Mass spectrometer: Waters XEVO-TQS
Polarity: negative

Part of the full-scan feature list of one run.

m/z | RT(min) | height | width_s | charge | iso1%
305.884 | 8.01 | 2.1e6 | 40 | - | -
214.850 | 8.06 | 1.2e7 | 16 | - | -
206.783 | 8.06 | 9.8e6 | 8 | - | -
203.262 | 8.06 | 9.6e6 | 11 | - | -
204.223 | 8.06 | 9.4e6 | 13 | - | -
214.338 | 8.06 | 8.0e6 | 13 | - | -
294.361 | 8.06 | 7.8e6 | 13 | - | -
207.808 | 8.06 | 7.4e6 | 18 | - | -
207.616 | 8.06 | 7.4e6 | 16 | - | -
207.296 | 8.06 | 7.0e6 | 13 | - | -
303.516 | 8.06 | 6.6e6 | 11 | - | -
208.064 | 8.06 | 6.6e6 | 18 | - | -
303.387 | 8.06 | 6.4e6 | 13 | - | -
294.233 | 8.06 | 6.4e6 | 16 | - | -
207.872 | 8.06 | 6.3e6 | 21 | - | -
292.441 | 8.06 | 6.3e6 | 16 | - | -
292.889 | 8.06 | 6.3e6 | 18 | - | -
295.065 | 8.06 | 6.2e6 | 13 | - | -
207.936 | 8.06 | 6.1e6 | 18 | - | -
207.744 | 8.06 | 5.9e6 | 13 | - | -
207.488 | 8.06 | 5.2e6 | 13 | - | -
208.128 | 8.06 | 5.0e6 | 21 | - | -
296.922 | 8.06 | 4.6e6 | 29 | - | -
293.081 | 8.06 | 4.3e6 | 24 | - | -
295.129 | 8.06 | 4.0e6 | 13 | - | -
207.360 | 8.06 | 3.9e6 | 24 | - | -
301.723 | 8.06 | 3.5e6 | 18 | - | -
178.742 | 8.06 | 2.8e6 | 26 | - | -
305.372 | 8.06 | 2.7e6 | 26 | - | -
115.360 | 8.06 | 2.7e6 | 58 | - | -
305.820 | 8.06 | 2.6e6 | 26 | - | -
175.285 | 8.06 | 2.6e6 | 47 | - | -
303.131 | 8.06 | 2.6e6 | 29 | - | -
212.225 | 8.06 | 2.5e6 | 18 | - | -
295.193 | 8.06 | 2.2e6 | 29 | - | -
392.625 | 8.06 | 1.6e6 | 21 | - | -
312.414 | 8.14 | 1.9e6 | 42 | - | -
210.881 | 8.19 | 2.8e6 | 11 | - | -
199.037 | 8.23 | 8.3e6 | 11 | - | -
199.101 | 8.23 | 6.9e6 | 24 | - | -
199.229 | 8.23 | 5.1e6 | 8 | - | -
338.661 | 8.23 | 2.8e6 | 13 | - | -
211.009 | 8.23 | 2.6e6 | 11 | - | -
210.817 | 8.23 | 2.0e6 | 11 | - | -
283.670 | 8.23 | 1.9e6 | 16 | - | -
311.518 | 8.28 | 2.5e6 | 37 | - | -
312.286 | 8.28 | 2.4e6 | 58 | - | -
132.902 | 8.28 | 1.8e6 | 47 | - | -
190.394 | 8.32 | 1.2e7 | 11 | - | -
110.878 | 8.32 | 7.0e6 | 8 | - | -
110.750 | 8.32 | 6.1e6 | 11 | - | -
111.134 | 8.32 | 5.9e6 | 8 | - | -
111.006 | 8.32 | 5.8e6 | 11 | - | -
191.995 | 8.32 | 5.4e6 | 13 | - | -
191.482 | 8.32 | 5.1e6 | 13 | - | -
111.198 | 8.32 | 5.0e6 | 13 | - | -
192.123 | 8.32 | 4.7e6 | 8 | - | -
191.931 | 8.32 | 4.6e6 | 13 | - | -
110.814 | 8.32 | 4.3e6 | 11 | - | -
191.739 | 8.32 | 4.0e6 | 13 | - | -
191.675 | 8.32 | 4.0e6 | 11 | - | -
111.070 | 8.32 | 3.7e6 | 13 | - | -
192.187 | 8.32 | 3.7e6 | 8 | - | -
110.622 | 8.32 | 3.7e6 | 11 | - | -
133.094 | 8.32 | 2.8e6 | 55 | - | -
165.042 | 8.32 | 2.7e6 | 55 | - | -
173.236 | 8.32 | 2.4e6 | 24 | - | -
191.418 | 8.36 | 9.8e6 | 13 | - | -
294.681 | 8.36 | 5.2e6 | 13 | - | -
133.030 | 8.36 | 3.2e6 | 24 | - | -
296.666 | 8.41 | 5.2e6 | 13 | - | -
296.730 | 8.41 | 5.1e6 | 11 | - | -
164.786 | 8.41 | 2.9e6 | 61 | - | -
141.225 | 8.41 | 2.5e6 | 32 | - | -
164.850 | 8.41 | 2.4e6 | 61 | - | -
305.500 | 8.41 | 2.3e6 | 29 | - | -
296.794 | 8.45 | 4.5e6 | 13 | - | -
296.602 | 8.45 | 4.0e6 | 16 | - | -
165.106 | 8.45 | 3.8e6 | 50 | - | -
297.050 | 8.45 | 3.6e6 | 50 | - | -
121.058 | 8.45 | 1.9e6 | 26 | - | -
200.829 | 8.45 | 1.9e6 | 61 | - | -
301.531 | 8.45 | 1.6e6 | 37 | - | -
175.221 | 8.45 | 1.6e6 | 32 | - | -
164.978 | 8.49 | 3.9e6 | 37 | - | -
132.646 | 8.49 | 2.6e6 | 34 | - | -
132.710 | 8.49 | 2.6e6 | 32 | - | -
133.223 | 8.49 | 2.3e6 | 37 | - | -
164.658 | 8.49 | 2.0e6 | 63 | - | -
133.158 | 8.54 | 3.5e6 | 32 | - | -
165.298 | 8.54 | 2.4e6 | 26 | - | -
132.838 | 8.54 | 2.2e6 | 53 | - | -
140.521 | 8.54 | 1.5e6 | 34 | - | -
137.128 | 8.54 | 1.4e6 | 32 | - | -
305.756 | 8.54 | 1.3e6 | 47 | - | -
164.722 | 8.58 | 3.2e6 | 32 | - | -
120.802 | 8.58 | 2.4e6 | 32 | - | -
132.774 | 8.58 | 2.3e6 | 40 | - | -
165.234 | 8.58 | 2.2e6 | 66 | - | -
119.265 | 8.63 | 1.7e6 | 24 | - | -
312.862 | 8.63 | 1.6e6 | 53 | - | -
200.894 | 8.63 | 1.4e6 | 26 | - | -
164.914 | 8.67 | 3.4e6 | 45 | - | -
283.798 | 8.67 | 2.6e6 | 13 | - | -
154.734 | 8.67 | 1.9e6 | 37 | - | -
135.079 | 8.67 | 1.8e6 | 21 | - | -
217.283 | 8.67 | 1.3e6 | 29 | - | -
303.772 | 8.71 | 2.0e6 | 26 | - | -
136.936 | 8.71 | 1.5e6 | 18 | - | -
132.518 | 8.71 | 1.5e6 | 16 | - | -
205.247 | 8.71 | 1.4e6 | 16 | - | -
284.182 | 8.71 | 1.3e6 | 26 | - | -
207.424 | 8.71 | 1.2e6 | 24 | - | -
173.172 | 8.76 | 4.0e6 | 11 | - | -
165.170 | 8.76 | 3.4e6 | 50 | - | -
154.862 | 8.76 | 2.3e6 | 79 | - | -
164.529 | 8.76 | 1.8e6 | 45 | - | -
294.425 | 8.76 | 1.8e6 | 40 | - | -
232.775 | 8.76 | 1.7e6 | 55 | - | -
164.465 | 8.76 | 1.4e6 | 40 | - | -
294.681 | 8.76 | 1.4e6 | 21 | - | -
450.045 | 8.76 | 1.3e6 | 24 | - | -
292.377 | 8.76 | 1.3e6 | 32 | - | -
201.022 | 8.76 | 1.2e6 | 18 | - | -
223.877 | 8.76 | 8.9e5 | 16 | - | -
292.697 | 8.80 | 3.0e6 | 24 | - | -
164.593 | 8.80 | 2.3e6 | 42 | - | -
207.872 | 8.80 | 2.0e6 | 42 | - | -
154.990 | 8.80 | 2.0e6 | 40 | - | -
136.744 | 8.80 | 1.6e6 | 42 | - | -
449.853 | 8.80 | 1.2e6 | 18 | - | -
172.788 | 8.85 | 3.6e6 | 87 | - | -
293.017 | 8.85 | 1.8e6 | 37 | - | -
213.121 | 8.85 | 1.4e6 | 29 | - | -
196.732 | 8.85 | 1.4e6 | 13 | - | -
141.289 | 8.89 | 2.5e6 | 61 | - | -
172.468 | 8.89 | 2.0e6 | 84 | - | -
155.118 | 8.89 | 2.0e6 | 69 | - | -
232.839 | 8.89 | 1.8e6 | 29 | - | -
197.052 | 8.89 | 1.6e6 | 74 | - | -
264.657 | 8.89 | 1.3e6 | 16 | - | -
232.711 | 8.93 | 1.9e6 | 26 | - | -
292.441 | 8.93 | 1.7e6 | 58 | - | -
215.234 | 8.93 | 1.3e6 | 18 | - | -
97.241 | 8.93 | 1.2e6 | 18 | - | -
172.532 | 8.98 | 4.4e6 | 21 | - | -
172.916 | 8.98 | 3.9e6 | 21 | - | -
340.005 | 8.98 | 2.3e6 | 21 | - | -
154.606 | 8.98 | 2.1e6 | 34 | - | -
223.813 | 8.98 | 2.1e6 | 21 | - | -
215.170 | 8.98 | 1.6e6 | 26 | - | -
325.601 | 8.98 | 1.6e6 | 34 | - | -
312.478 | 8.98 | 1.5e6 | 16 | - | -
196.668 | 8.98 | 1.4e6 | 18 | - | -
303.323 | 8.98 | 1.3e6 | 26 | - | -
338.533 | 8.98 | 1.3e6 | 29 | - | -
94.488 | 9.02 | 4.6e6 | 71 | - | -
196.860 | 9.02 | 2.1e6 | 55 | - | -
208.704 | 9.02 | 1.6e6 | 24 | - | -
172.404 | 9.02 | 1.2e6 | 34 | - | -
294.297 | 9.02 | 1.1e6 | 42 | - | -
95.192 | 9.07 | 4.8e6 | 140 | - | -
172.980 | 9.07 | 4.8e6 | 16 | - | -
173.044 | 9.07 | 3.5e6 | 79 | - | -
209.088 | 9.07 | 1.8e6 | 32 | - | -
172.852 | 9.11 | 3.3e6 | 92 | - | -
95.320 | 9.11 | 2.3e6 | 100 | - | -
206.271 | 9.11 | 1.6e6 | 47 | - | -
94.744 | 9.15 | 6.9e6 | 61 | - | -
61.451 | 9.15 | 3.2e6 | 16 | - | -
154.478 | 9.15 | 1.6e6 | 32 | - | -
295.001 | 9.15 | 1.5e6 | 40 | - | -
208.000 | 9.15 | 1.4e6 | 24 | - | -
293.145 | 9.15 | 1.4e6 | 21 | - | -
197.116 | 9.20 | 2.5e6 | 34 | - | -
155.182 | 9.20 | 1.9e6 | 13 | - | -
326.305 | 9.20 | 1.9e6 | 26 | - | -
135.079 | 9.20 | 1.6e6 | 18 | - | -
252.877 | 9.20 | 1.2e6 | 13 | - | -
94.872 | 9.24 | 6.8e6 | 79 | - | -
94.552 | 9.24 | 4.6e6 | 129 | - | -
119.073 | 9.24 | 3.0e6 | 216 | - | -
125.476 | 9.24 | 2.7e6 | 13 | - | -
194.363 | 9.24 | 1.8e6 | 26 | - | -
77.137 | 9.24 | 1.6e6 | 13 | - | -
212.353 | 9.24 | 1.4e6 | 42 | - | -
292.249 | 9.24 | 9.3e5 | 24 | - | -
119.137 | 9.29 | 2.6e6 | 45 | - | -
196.796 | 9.29 | 2.0e6 | 53 | - | -
327.202 | 9.29 | 1.5e6 | 42 | - | -
294.489 | 9.29 | 1.4e6 | 21 | - | -
294.809 | 9.33 | 2.7e6 | 32 | - | -
292.953 | 9.33 | 2.0e6 | 42 | - | -
115.360 | 9.33 | 1.4e6 | 26 | - | -
123.363 | 9.33 | 1.1e6 | 16 | - | -
94.936 | 9.37 | 6.5e6 | 84 | - | -
172.724 | 9.37 | 3.5e6 | 66 | - | -
119.265 | 9.37 | 2.1e6 | 58 | - | -
326.818 | 9.37 | 1.6e6 | 32 | - | -
172.660 | 9.42 | 3.2e6 | 69 | - | -
154.414 | 9.42 | 1.3e6 | 18 | - | -
632.412 | 9.42 | 1.3e6 | 32 | - | -
146.859 | 9.46 | 1.7e6 | 29 | - | -
154.606 | 9.46 | 1.3e6 | 32 | - | -
312.606 | 9.46 | 1.3e6 | 18 | - | -
94.680 | 9.50 | 5.6e6 | 92 | - | -
154.734 | 9.50 | 1.8e6 | 32 | - | -
207.808 | 9.50 | 1.6e6 | 18 | - | -
205.247 | 9.50 | 1.3e6 | 26 | - | -
207.424 | 9.50 | 1.2e6 | 34 | - | -
95.064 | 9.55 | 6.6e6 | 116 | - | -
95.128 | 9.55 | 5.7e6 | 76 | - | -
119.009 | 9.55 | 2.9e6 | 29 | - | -
172.596 | 9.55 | 2.6e6 | 16 | - | -
450.750 | 9.55 | 1.7e6 | 13 | - | -
268.754 | 9.55 | 1.4e6 | 16 | - | -
208.064 | 9.55 | 1.2e6 | 26 | - | -
203.262 | 9.55 | 1.2e6 | 21 | - | -
118.689 | 9.59 | 2.6e6 | 18 | - | -
212.545 | 9.64 | 2.3e6 | 18 | - | -
154.670 | 9.64 | 2.1e6 | 79 | - | -
94.616 | 9.68 | 4.8e6 | 153 | - | -
95.256 | 9.68 | 4.8e6 | 24 | - | -
312.734 | 9.68 | 1.8e6 | 21 | - | -
292.761 | 9.68 | 1.4e6 | 40 | - | -
313.246 | 9.68 | 1.3e6 | 34 | - | -
297.882 | 9.68 | 1.3e6 | 26 | - | -
95.000 | 9.72 | 6.0e6 | 90 | - | -
76.753 | 9.72 | 2.7e6 | 100 | - | -
265.105 | 9.72 | 2.0e6 | 47 | - | -
213.057 | 9.72 | 1.7e6 | 21 | - | -
341.285 | 9.72 | 1.5e6 | 32 | - | -
280.981 | 9.77 | 1.6e6 | 18 | - | -
253.326 | 9.77 | 1.2e6 | 29 | - | -
123.427 | 9.81 | 2.5e6 | 55 | - | -
266.833 | 9.81 | 2.4e6 | 71 | - | -
118.561 | 9.81 | 1.9e6 | 50 | - | -
268.818 | 9.81 | 1.6e6 | 18 | - | -
154.734 | 9.81 | 1.6e6 | 18 | - | -
266.641 | 9.81 | 1.4e6 | 18 | - | -
94.424 | 9.86 | 2.9e6 | 69 | - | -
76.817 | 9.86 | 2.8e6 | 103 | - | -
312.606 | 9.86 | 2.4e6 | 13 | - | -
118.945 | 9.86 | 2.3e6 | 124 | - | -
77.073 | 9.86 | 2.3e6 | 100 | - | -
76.689 | 9.86 | 2.1e6 | 61 | - | -
77.137 | 9.86 | 1.9e6 | 53 | - | -
256.655 | 9.86 | 1.8e6 | 18 | - | -
119.329 | 9.86 | 1.4e6 | 18 | - | -
118.753 | 9.90 | 2.6e6 | 32 | - | -
179.767 | 9.90 | 2.0e6 | 58 | - | -
313.374 | 9.90 | 1.8e6 | 42 | - | -
196.988 | 9.90 | 1.4e6 | 50 | - | -
313.310 | 9.94 | 2.4e6 | 61 | - | -
141.289 | 9.94 | 2.1e6 | 34 | - | -
125.540 | 9.94 | 1.9e6 | 29 | - | -
124.195 | 9.94 | 1.5e6 | 63 | - | -
215.042 | 9.94 | 1.5e6 | 18 | - | -
94.808 | 9.99 | 5.8e6 | 137 | - | -
213.121 | 9.99 | 2.7e6 | 18 | - | -
77.009 | 9.99 | 2.5e6 | 90 | - | -
119.201 | 10.03 | 2.4e6 | 100 | - | -
179.959 | 10.03 | 2.3e6 | 58 | - | -
264.785 | 10.03 | 1.6e6 | 32 | - | -
420.919 | 10.03 | 1.5e6 | 32 | - | -
76.881 | 10.08 | 2.8e6 | 53 | - | -
326.754 | 10.08 | 2.4e6 | 34 | - | -
146.667 | 10.08 | 2.3e6 | 40 | - | -
266.577 | 10.08 | 2.0e6 | 34 | - | -
147.115 | 10.08 | 2.0e6 | 40 | - | -
179.831 | 10.12 | 2.1e6 | 179 | - | -
76.625 | 10.12 | 2.1e6 | 108 | - | -
313.054 | 10.12 | 1.8e6 | 40 | - | -
269.202 | 10.12 | 1.8e6 | 13 | - | -
77.201 | 10.12 | 1.3e6 | 21 | - | -
76.945 | 10.16 | 3.1e6 | 63 | - | -
298.458 | 10.16 | 1.9e6 | 24 | - | -
227.014 | 10.16 | 1.8e6 | 50 | - | -
281.173 | 10.16 | 1.4e6 | 16 | - | -
180.023 | 10.21 | 2.5e6 | 50 | - | -
180.151 | 10.21 | 2.4e6 | 174 | - | -
451.774 | 10.21 | 2.4e6 | 18 | - | -
266.769 | 10.21 | 2.0e6 | 32 | - | -
76.561 | 10.21 | 2.0e6 | 82 | - | -
265.041 | 10.21 | 1.9e6 | 34 | - | -
265.169 | 10.21 | 1.9e6 | 53 | - | -
158.896 | 10.21 | 1.7e6 | 16 | - | -
340.069 | 10.25 | 4.4e6 | 18 | - | -
280.981 | 10.25 | 2.8e6 | 69 | - | -
312.606 | 10.25 | 2.2e6 | 34 | - | -
452.094 | 10.25 | 2.2e6 | 18 | - | -
326.882 | 10.25 | 2.0e6 | 37 | - | -
227.334 | 10.25 | 2.0e6 | 32 | - | -
285.143 | 10.25 | 1.9e6 | 26 | - | -
264.849 | 10.25 | 1.6e6 | 32 | - | -
179.575 | 10.25 | 1.5e6 | 40 | - | -
146.795 | 10.30 | 2.4e6 | 92 | - | -
281.494 | 10.30 | 1.7e6 | 21 | - | -
452.030 | 10.30 | 1.6e6 | 32 | - | -
281.237 | 10.34 | 2.6e6 | 63 | - | -
312.670 | 10.34 | 2.5e6 | 24 | - | -
267.154 | 10.34 | 2.3e6 | 42 | - | -
118.753 | 10.34 | 2.1e6 | 37 | - | -
150.445 | 10.34 | 2.0e6 | 34 | - | -
268.818 | 10.34 | 2.0e6 | 26 | - | -
267.025 | 10.34 | 1.9e6 | 34 | - | -
147.179 | 10.34 | 1.3e6 | 26 | - | -
241.162 | 10.38 | 2.1e6 | 40 | - | -
267.089 | 10.38 | 1.8e6 | 100 | - | -
284.758 | 10.38 | 1.6e6 | 40 | - | -
340.261 | 10.43 | 4.6e6 | 16 | - | -
313.118 | 10.43 | 2.9e6 | 140 | - | -
141.225 | 10.43 | 2.6e6 | 18 | - | -
297.754 | 10.43 | 2.5e6 | 26 | - | -
118.881 | 10.43 | 2.1e6 | 61 | - | -
212.801 | 10.43 | 2.1e6 | 21 | - | -
140.521 | 10.43 | 1.8e6 | 32 | - | -
253.326 | 10.43 | 1.8e6 | 26 | - | -
284.886 | 10.43 | 1.7e6 | 42 | - | -
146.859 | 10.47 | 2.6e6 | 47 | - | -
118.817 | 10.47 | 2.4e6 | 111 | - | -
266.897 | 10.47 | 2.4e6 | 63 | - | -
340.965 | 10.47 | 1.9e6 | 29 | - | -
280.917 | 10.47 | 1.9e6 | 29 | - | -
241.098 | 10.47 | 1.8e6 | 29 | - | -
326.241 | 10.52 | 6.9e6 | 29 | - | -
94.424 | 10.52 | 2.9e6 | 18 | - | -
140.585 | 10.52 | 2.2e6 | 87 | - | -
179.639 | 10.52 | 2.1e6 | 34 | - | -
312.862 | 10.52 | 2.0e6 | 42 | - | -
151.405 | 10.56 | 3.0e6 | 113 | - | -
124.195 | 10.56 | 1.8e6 | 11 | - | -
265.233 | 10.56 | 1.6e6 | 21 | - | -
126.180 | 10.56 | 1.6e6 | 45 | - | -
479.619 | 10.60 | 3.4e6 | 174 | - | -
269.074 | 10.60 | 2.9e6 | 29 | - | -
264.593 | 10.60 | 2.1e6 | 18 | - | -
310.493 | 10.65 | 7.9e6 | 84 | - | -
326.049 | 10.65 | 7.3e6 | 150 | - | -
269.330 | 10.65 | 2.7e6 | 40 | - | -
281.045 | 10.65 | 2.3e6 | 71 | - | -
77.137 | 10.65 | 2.2e6 | 50 | - | -
125.540 | 10.65 | 2.0e6 | 26 | - | -
281.430 | 10.65 | 1.9e6 | 34 | - | -
266.705 | 10.65 | 1.7e6 | 18 | - | -
479.107 | 10.69 | 3.6e6 | 198 | - | -
298.074 | 10.69 | 2.4e6 | 45 | - | -
227.206 | 10.69 | 2.4e6 | 61 | - | -
421.240 | 10.69 | 2.0e6 | 18 | - | -
312.734 | 10.69 | 1.9e6 | 58 | - | -
180.279 | 10.69 | 1.7e6 | 82 | - | -
452.478 | 10.69 | 1.5e6 | 16 | - | -
282.518 | 10.73 | 2.5e6 | 45 | - | -
366.955 | 10.73 | 2.3e6 | 50 | - | -
452.350 | 10.73 | 2.2e6 | 24 | - | -
172.596 | 10.73 | 1.3e6 | 29 | - | -
312.414 | 10.78 | 5.5e6 | 58 | - | -
179.895 | 10.78 | 2.7e6 | 92 | - | -
180.215 | 10.78 | 2.6e6 | 71 | - | -
146.987 | 10.78 | 2.6e6 | 61 | - | -
326.818 | 10.78 | 2.5e6 | 42 | - | -
252.941 | 10.78 | 2.3e6 | 24 | - | -
312.798 | 10.78 | 2.2e6 | 71 | - | -
118.625 | 10.78 | 2.2e6 | 26 | - | -
146.923 | 10.78 | 2.1e6 | 55 | - | -
480.003 | 10.78 | 1.5e6 | 40 | - | -
451.582 | 10.82 | 3.5e6 | 61 | - | -
297.562 | 10.82 | 2.9e6 | 61 | - | -
338.468 | 10.82 | 2.8e6 | 53 | - | -
253.261 | 10.82 | 2.7e6 | 42 | - | -
76.689 | 10.82 | 2.7e6 | 11 | - | -
147.115 | 10.82 | 2.7e6 | 45 | - | -
421.047 | 10.82 | 2.3e6 | 16 | - | -
341.221 | 10.82 | 2.2e6 | 111 | - | -
479.427 | 10.87 | 5.0e6 | 40 | - | -
62.283 | 10.87 | 3.2e6 | 21 | - | -
280.853 | 10.87 | 2.6e6 | 71 | - | -
268.818 | 10.87 | 2.5e6 | 13 | - | -
341.413 | 10.87 | 1.9e6 | 26 | - | -
340.837 | 10.87 | 1.9e6 | 92 | - | -
479.747 | 10.87 | 1.8e6 | 18 | - | -
147.051 | 10.91 | 2.4e6 | 34 | - | -
451.966 | 10.91 | 2.4e6 | 40 | - | -
632.476 | 10.91 | 2.3e6 | 53 | - | -
326.690 | 10.91 | 2.2e6 | 16 | - | -
216.771 | 10.91 | 1.5e6 | 11 | - | -
327.394 | 10.95 | 3.2e6 | 126 | - | -
227.270 | 10.95 | 2.4e6 | 32 | - | -
126.116 | 10.95 | 2.2e6 | 26 | - | -
146.603 | 10.95 | 1.8e6 | 76 | - | -
452.542 | 10.95 | 1.7e6 | 16 | - | -
339.557 | 11.00 | 6.4e6 | 87 | - | -
268.754 | 11.00 | 2.5e6 | 66 | - | -
280.789 | 11.00 | 2.4e6 | 76 | - | -
632.284 | 11.00 | 2.1e6 | 18 | - | -
214.978 | 11.00 | 2.0e6 | 24 | - | -
451.902 | 11.00 | 1.8e6 | 24 | - | -
180.343 | 11.00 | 1.7e6 | 66 | - | -
241.162 | 11.00 | 1.7e6 | 21 | - | -
114.336 | 11.04 | 2.9e6 | 74 | - | -
